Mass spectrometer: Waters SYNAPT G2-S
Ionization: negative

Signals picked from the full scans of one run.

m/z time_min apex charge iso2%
158.082 2.27 9.5e3 - -
289.001 2.27 8.2e3 - -
369.080 2.27 6.8e3 - -
195.065 2.27 6.8e3 - -
349.112 2.27 6.7e3 - -
399.126 2.27 6.1e3 - -
317.032 2.27 5.7e3 - -
443.190 2.27 5.7e3 - -
307.120 2.27 5.6e3 - -
149.060 2.27 5.2e3 - -
385.112 2.27 4.8e3 - -
229.016 2.27 4.4e3 - -
413.143 2.27 4.2e3 - -
209.044 2.27 4.0e3 - -
654.135 2.27 3.5e3 - -
419.190 2.27 3.3e3 - -
167.071 2.27 2.5e3 - -
479.117 2.27 2.5e3 - -
172.991 2.33 1.6e6 - -
245.012 2.33 2.9e4 - -
377.143 2.33 2.6e4 1 -
261.087 2.33 2.3e4 - -
160.040 2.33 1.8e4 - -
345.153 2.33 1.6e4 - -
159.066 2.33 1.0e4 - -
255.087 2.33 1.0e4 - -
269.113 2.33 9.2e3 - -
383.095 2.33 4.2e3 - -
355.101 2.33 3.7e3 - -
212.003 2.41 6.6e6 1 -
218.997 2.41 1.6e5 - -
132.045 2.41 8.0e4 - -
215.002 2.41 3.7e4 - -
203.002 2.41 3.0e4 - -
161.024 2.41 1.0e4 - -
178.051 2.47 1.2e6 1 -
134.061 2.47 2.9e5 - -
145.062 2.47 1.8e5 - -
295.129 2.47 5.8e4 - -
250.071 2.47 2.4e4 - -
289.038 2.47 2.4e4 - -
127.051 2.47 2.1e4 - -
217.107 2.47 5.5e3 - -
128.035 2.47 4.9e3 - -
206.082 2.47 4.6e3 - -
306.100 2.47 3.7e3 - -
241.119 2.53 2.0e5 - -
287.022 2.53 7.3e4 - -
367.102 2.53 5.3e4 1 -
373.113 2.53 3.9e4 1 -
399.165 2.53 3.0e4 1 -
371.133 2.53 2.8e4 - -
383.042 2.53 2.7e4 - -
261.007 2.53 1.9e4 - -
357.117 2.53 1.4e4 1 -
335.134 2.53 1.3e4 - -
395.095 2.53 8.0e3 1 -
191.056 2.53 7.8e3 - -
197.082 2.53 6.2e3 - -
403.159 2.53 6.1e3 - -
207.066 2.53 5.6e3 - -
361.112 2.53 5.2e3 - -
525.122 2.53 4.5e3 - -
243.124 2.53 4.1e3 - -
246.991 2.53 3.8e3 - -
369.116 2.53 3.8e3 - -
257.103 2.53 3.1e3 - -
443.156 2.53 3.0e3 - -
401.180 2.61 1.5e5 1 -
259.118 2.61 2.0e4 - -
403.194 2.61 1.4e4 1 -
415.033 2.61 6.4e3 - -
213.076 2.61 5.8e3 - -
445.206 2.61 5.5e3 1 -
393.048 2.61 5.2e3 - -
199.097 2.61 4.5e3 - -
281.101 2.61 4.4e3 - -
181.087 2.61 4.3e3 - -
193.035 2.67 3.3e4 - -
259.028 2.67 2.3e4 - -
271.028 2.67 2.2e4 - -
343.139 2.67 2.0e4 1 -
371.097 2.67 1.7e4 - -
299.076 2.67 9.6e3 - -
455.154 2.67 4.7e3 - -
131.036 2.67 3.5e3 - -
439.122 2.67 3.3e3 - -
285.134 2.67 2.8e3 - -
345.154 2.75 6.5e5 1 -
201.113 2.75 7.1e4 - -
242.012 2.75 5.6e4 - -
215.092 2.75 1.9e4 1 -
192.066 2.75 1.1e4 - -
653.133 2.75 9.8e3 - -
413.142 2.75 8.9e3 - -
127.077 2.75 8.5e3 - -
172.098 2.75 7.4e3 - -
465.196 2.75 5.9e3 - -
237.074 2.75 5.0e3 - -
257.012 2.75 4.5e3 - -
130.087 2.75 4.3e3 - -
405.175 2.75 4.0e3 - -
225.113 2.75 3.7e3 - -
164.071 2.75 2.7e3 - -
429.174 2.75 2.6e3 - -
350.087 2.81 9.2e4 - -
175.025 2.81 2.3e4 1 -
239.090 2.81 9.0e3 - -
363.128 2.81 8.0e3 - -
421.170 2.81 5.9e3 - -
349.148 2.81 4.6e3 - -
155.107 2.81 4.3e3 - -
447.221 2.81 4.2e3 - -
385.112 2.81 2.7e3 - -
331.121 2.89 1.8e5 - -
427.196 2.89 1.6e5 1 -
372.111 2.89 1.1e5 - -
203.002 2.89 8.5e4 1 4
113.024 2.89 2.1e4 1 -
123.045 2.89 1.1e4 1 -
429.210 2.89 1.0e4 - -
341.123 2.89 1.0e4 - -
241.107 2.89 2.8e3 - -
107.050 2.95 5.6e5 1 -
187.097 2.95 7.6e4 - -
187.007 3.01 6.1e6 1 -
495.221 3.01 4.5e4 - -
173.082 3.01 8.5e3 - -
557.057 3.09 4.0e4 1 -
273.006 3.09 2.3e4 - -
202.108 3.09 1.1e4 - -
217.017 3.09 9.7e3 - -
381.026 3.09 8.9e3 - -
193.050 3.09 5.9e3 - -
195.065 3.09 3.7e3 - -
227.128 3.09 3.0e3 1 -
301.072 3.09 2.6e3 - -
375.128 3.15 8.7e4 - -
145.062 3.15 3.4e4 - -
397.109 3.15 2.1e4 1 -
401.141 3.15 1.4e4 - -
199.097 3.15 9.0e3 - -
447.221 3.15 8.7e3 1 -
241.107 3.15 7.1e3 - -
221.079 3.15 6.7e3 - -
403.195 3.15 6.3e3 - -
383.097 3.15 5.0e3 - -
127.051 3.15 3.8e3 - -
263.090 3.15 2.6e3 - -
427.195 3.23 5.7e4 1 -
207.063 3.23 5.6e4 - -
343.138 3.23 9.3e3 - -
429.210 3.23 8.0e3 - -
206.081 3.23 7.0e3 - -
165.055 3.23 4.7e3 - -
233.012 3.23 4.5e3 - -
171.102 3.23 3.8e3 - -
368.079 3.23 3.8e3 - -
439.122 3.23 3.0e3 - -
329.123 3.23 2.6e3 - -
283.027 3.29 1.2e4 - -
289.037 3.29 6.9e3 - -
349.149 3.29 6.3e3 - -
381.116 3.29 6.0e3 - -
357.117 3.29 4.5e3 - -
445.169 3.29 4.1e3 - -
397.149 3.29 3.8e3 - -
178.051 3.29 3.0e3 - -
232.059 3.29 2.9e3 - -
203.128 3.29 2.6e3 - -
264.087 3.37 2.2e4 - -
212.002 3.37 1.7e4 1 -
259.027 3.37 1.4e4 - -
372.110 3.37 1.0e4 - -
369.118 3.37 8.5e3 - -
557.257 3.37 6.2e3 1 -
321.154 3.37 4.3e3 - -
439.159 3.43 5.9e4 1 -
267.134 3.43 2.5e4 1 -
363.164 3.43 2.4e4 1 -
403.159 3.43 2.1e4 1 -
236.092 3.43 1.6e4 - -
233.043 3.43 7.3e3 - -
201.113 3.43 7.2e3 - -
425.141 3.43 5.6e3 1 -
229.017 3.43 4.1e3 - -
441.172 3.43 4.1e3 - -
495.220 3.43 3.9e3 - -
185.118 3.43 2.9e3 - -
555.241 3.43 2.8e3 - -
287.149 3.43 2.7e3 - -
167.071 3.43 2.7e3 - -
507.146 3.43 2.6e3 - -
204.066 3.49 2.8e4 - -
459.148 3.49 2.2e4 - -
481.131 3.49 8.7e3 1 -
283.117 3.49 4.5e3 - -
255.123 3.49 3.8e3 - -
431.226 3.49 3.7e3 - -
285.132 3.49 3.4e3 - -
